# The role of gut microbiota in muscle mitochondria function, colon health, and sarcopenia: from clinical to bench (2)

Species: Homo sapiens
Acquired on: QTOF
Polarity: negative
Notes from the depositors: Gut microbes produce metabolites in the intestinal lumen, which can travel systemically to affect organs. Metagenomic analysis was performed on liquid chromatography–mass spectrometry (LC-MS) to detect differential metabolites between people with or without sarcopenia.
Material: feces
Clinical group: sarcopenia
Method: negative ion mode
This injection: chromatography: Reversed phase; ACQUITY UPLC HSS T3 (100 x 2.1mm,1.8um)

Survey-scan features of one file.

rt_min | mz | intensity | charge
5.76 | 489.282 | 4.2e2 | -
5.76 | 363.941 | 2.8e2 | -
5.76 | 209.118 | 9.6e2 | -
5.76 | 165.128 | 7.7e2 | -
5.76 | 312.100 | 5.1e2 | -
5.76 | 391.963 | 4.6e2 | -
5.76 | 409.223 | 4.5e2 | -
5.76 | 363.042 | 3.8e2 | -
5.77 | 328.071 | 1.2e3 | -
5.77 | 389.967 | 1.1e3 | -
5.77 | 387.969 | 1.1e3 | -
5.77 | 443.174 | 1.0e3 | -
5.77 | 283.118 | 7.2e2 | -
5.77 | 239.085 | 3.4e2 | -
5.77 | 529.281 | 3.4e2 | -
5.77 | 103.977 | 3.1e2 | -
5.77 | 317.149 | 3.0e2 | -
5.78 | 393.194 | 5.1e2 | -
5.78 | 565.280 | 2.7e2 | -
5.79 | 253.827 | 5.0e2 | -
5.79 | 468.258 | 4.4e2 | -
5.79 | 405.014 | 2.7e2 | -
5.80 | 201.802 | 9.5e2 | -
5.81 | 220.846 | 6.8e2 | -
5.81 | 187.097 | 3.8e2 | -
5.81 | 351.066 | 3.6e2 | -
5.81 | 254.949 | 3.4e2 | -
5.81 | 201.149 | 1.4e3 | -
5.84 | 536.322 | 7.2e2 | -
5.84 | 255.159 | 3.6e2 | -
5.85 | 193.815 | 5.3e2 | -
5.85 | 371.188 | 4.5e2 | -
5.85 | 173.013 | 3.9e2 | -
5.86 | 470.274 | 6.9e2 | -
5.86 | 409.189 | 4.3e2 | -
5.86 | 158.847 | 3.2e2 | -
5.87 | 480.213 | 6.2e2 | -
5.87 | 415.214 | 2.8e2 | -
5.89 | 392.228 | 8.5e2 | -
5.89 | 365.209 | 5.5e2 | -
5.89 | 493.147 | 3.8e2 | -
5.90 | 401.087 | 5.0e2 | -
5.91 | 430.152 | 4.5e2 | -
5.91 | 241.144 | 3.8e2 | -
5.91 | 253.827 | 3.8e2 | -
5.92 | 641.272 | 6.9e2 | -
5.92 | 257.175 | 4.3e2 | -
5.93 | 668.291 | 7.0e2 | -
5.93 | 603.279 | 4.8e2 | -
5.93 | 703.262 | 3.9e2 | -
5.93 | 197.930 | 2.8e2 | -
5.94 | 567.298 | 4.5e2 | -
5.94 | 520.908 | 2.7e2 | -
5.95 | 513.287 | 4.1e2 | -
5.97 | 311.998 | 4.4e2 | -
5.97 | 313.995 | 2.8e2 | -
5.98 | 194.956 | 4.1e2 | -
5.98 | 363.941 | 4.1e2 | -
5.99 | 413.199 | 1.3e3 | -
5.99 | 426.066 | 1.1e3 | -
5.99 | 323.183 | 1.0e3 | -
5.99 | 428.062 | 7.1e2 | -
5.99 | 283.191 | 6.4e2 | -
5.99 | 364.196 | 5.3e2 | -
5.99 | 173.118 | 3.2e2 | -
6.00 | 390.091 | 4.2e2 | -
6.00 | 402.144 | 3.3e2 | -
6.01 | 173.013 | 3.7e2 | -
6.02 | 192.958 | 1.0e3 | -
6.02 | 243.159 | 3.4e2 | -
6.02 | 254.948 | 3.1e2 | -
6.03 | 552.205 | 3.4e2 | -
6.05 | 167.144 | 8.0e2 | -
6.05 | 239.091 | 6.1e2 | -
6.05 | 143.991 | 2.6e2 | -
6.06 | 391.982 | 1.2e3 | -
6.06 | 389.985 | 1.1e3 | -
6.06 | 356.006 | 1.1e3 | -
6.06 | 330.086 | 1.0e3 | -
6.06 | 314.117 | 6.7e2 | -
6.06 | 349.092 | 5.2e2 | -
6.06 | 309.171 | 5.1e2 | -
6.06 | 327.111 | 4.0e2 | -
6.06 | 365.060 | 3.8e2 | -
6.06 | 523.173 | 7.9e2 | -
6.06 | 601.188 | 4.1e2 | -
6.06 | 467.299 | 3.9e2 | -
6.06 | 218.007 | 2.7e2 | -
6.07 | 269.137 | 3.0e2 | -
6.07 | 119.036 | 2.4e2 | -
6.08 | 427.178 | 3.0e2 | -
6.11 | 495.330 | 9.7e2 | -
6.12 | 470.274 | 1.1e3 | -
6.12 | 101.002 | 3.0e2 | -
6.12 | 261.813 | 2.7e2 | -
6.13 | 397.168 | 4.8e2 | -
6.13 | 241.145 | 3.9e2 | -
6.13 | 465.238 | 3.2e2 | -
6.14 | 371.189 | 9.4e2 | -
6.14 | 287.223 | 6.5e2 | -
6.15 | 471.117 | 4.0e2 | -
6.15 | 257.174 | 3.6e2 | -
6.15 | 303.135 | 4.9e2 | -
6.16 | 215.165 | 3.0e2 | -
6.17 | 177.845 | 3.9e2 | -
6.17 | 364.939 | 2.3e2 | -
6.20 | 254.948 | 3.4e2 | -
6.20 | 227.128 | 3.0e2 | -
6.20 | 158.847 | 4.0e2 | -
6.20 | 315.129 | 2.4e2 | -
6.21 | 494.226 | 3.2e2 | -
6.22 | 129.092 | 4.1e2 | -
6.22 | 218.005 | 3.7e2 | -
6.22 | 520.908 | 2.9e2 | -
6.22 | 270.975 | 2.8e2 | -
6.24 | 249.014 | 1.1e3 | -
6.24 | 429.193 | 4.7e2 | -
6.24 | 393.269 | 3.7e2 | -
6.25 | 1020.498 | 1.3e3 | 1
6.25 | 253.143 | 5.5e2 | -
6.25 | 159.045 | 4.8e2 | -
6.25 | 552.306 | 4.8e2 | -
6.25 | 1055.469 | 3.9e2 | -
6.25 | 359.076 | 9.2e2 | -
6.26 | 424.050 | 4.3e2 | -
6.27 | 248.097 | 6.9e2 | -
6.27 | 255.160 | 3.9e2 | -
6.27 | 981.015 | 2.9e2 | -
6.30 | 183.103 | 6.3e2 | -
6.30 | 139.113 | 4.0e2 | -
6.30 | 441.239 | 3.9e2 | -
6.31 | 405.263 | 1.2e3 | -
6.31 | 243.160 | 3.7e2 | -
6.31 | 125.874 | 2.9e2 | -
6.32 | 495.329 | 4.1e2 | -
6.32 | 554.202 | 3.9e2 | -
6.33 | 141.128 | 7.4e2 | -
6.33 | 201.025 | 5.8e2 | -
6.33 | 172.883 | 3.3e2 | -
6.34 | 253.827 | 4.6e2 | -
6.35 | 141.017 | 1.0e3 | -
6.35 | 589.301 | 9.8e2 | -
6.35 | 231.159 | 2.9e2 | -
6.35 | 629.223 | 7.6e2 | -
6.35 | 393.194 | 3.1e2 | -
6.36 | 941.507 | 6.2e2 | -
6.36 | 285.124 | 5.6e2 | -
6.36 | 415.142 | 4.3e2 | -
6.36 | 155.145 | 3.2e2 | -
6.37 | 373.168 | 1.1e3 | -
6.37 | 590.304 | 3.5e2 | -
6.39 | 553.314 | 3.7e2 | -
6.39 | 253.144 | 3.6e2 | -
6.40 | 241.145 | 4.8e2 | -
6.40 | 567.298 | 3.2e2 | -
6.40 | 407.279 | 3.0e2 | -
6.40 | 288.619 | 1.0e3 | 2
6.40 | 529.199 | 4.5e2 | -
6.40 | 513.287 | 3.1e2 | -
6.40 | 981.013 | 2.8e2 | -
6.41 | 943.487 | 1.0e3 | 1
6.41 | 103.977 | 3.9e2 | -
6.41 | 545.164 | 3.4e2 | -
6.41 | 520.908 | 2.9e2 | -
6.42 | 965.469 | 1.2e3 | 1
6.42 | 572.183 | 1.1e3 | 1
6.42 | 569.208 | 1.1e3 | 1
6.42 | 591.189 | 6.7e2 | -
6.44 | 317.149 | 3.7e2 | -
6.45 | 585.193 | 1.0e3 | -
6.45 | 632.042 | 8.7e2 | 1
6.45 | 315.087 | 3.4e2 | -
6.45 | 578.200 | 2.5e2 | -
6.45 | 587.285 | 5.9e2 | -
6.45 | 569.169 | 4.7e2 | -
6.49 | 418.212 | 9.2e2 | -
6.49 | 454.189 | 5.3e2 | -
6.49 | 481.208 | 4.2e2 | -
6.49 | 941.507 | 3.4e2 | -
6.49 | 179.841 | 3.4e2 | -
6.50 | 416.197 | 1.2e3 | 1
6.50 | 554.315 | 2.4e2 | -
6.50 | 114.934 | 2.8e2 | -
6.52 | 177.845 | 2.8e2 | -
6.52 | 138.020 | 2.5e2 | -
6.54 | 413.199 | 3.0e2 | -
6.55 | 408.164 | 4.5e2 | -
6.55 | 173.013 | 3.6e2 | -
6.55 | 258.819 | 3.5e2 | -
6.55 | 345.170 | 6.4e2 | -
6.55 | 385.132 | 5.3e2 | -
6.57 | 550.319 | 4.2e2 | -
6.58 | 257.174 | 3.6e2 | -
6.59 | 59.015 | 9.2e2 | -
6.59 | 401.301 | 6.7e2 | -
6.60 | 326.014 | 3.4e2 | -
6.60 | 467.299 | 1.2e3 | 1
6.60 | 407.279 | 8.7e2 | -
6.60 | 443.255 | 7.8e2 | -
6.60 | 369.173 | 4.8e2 | -
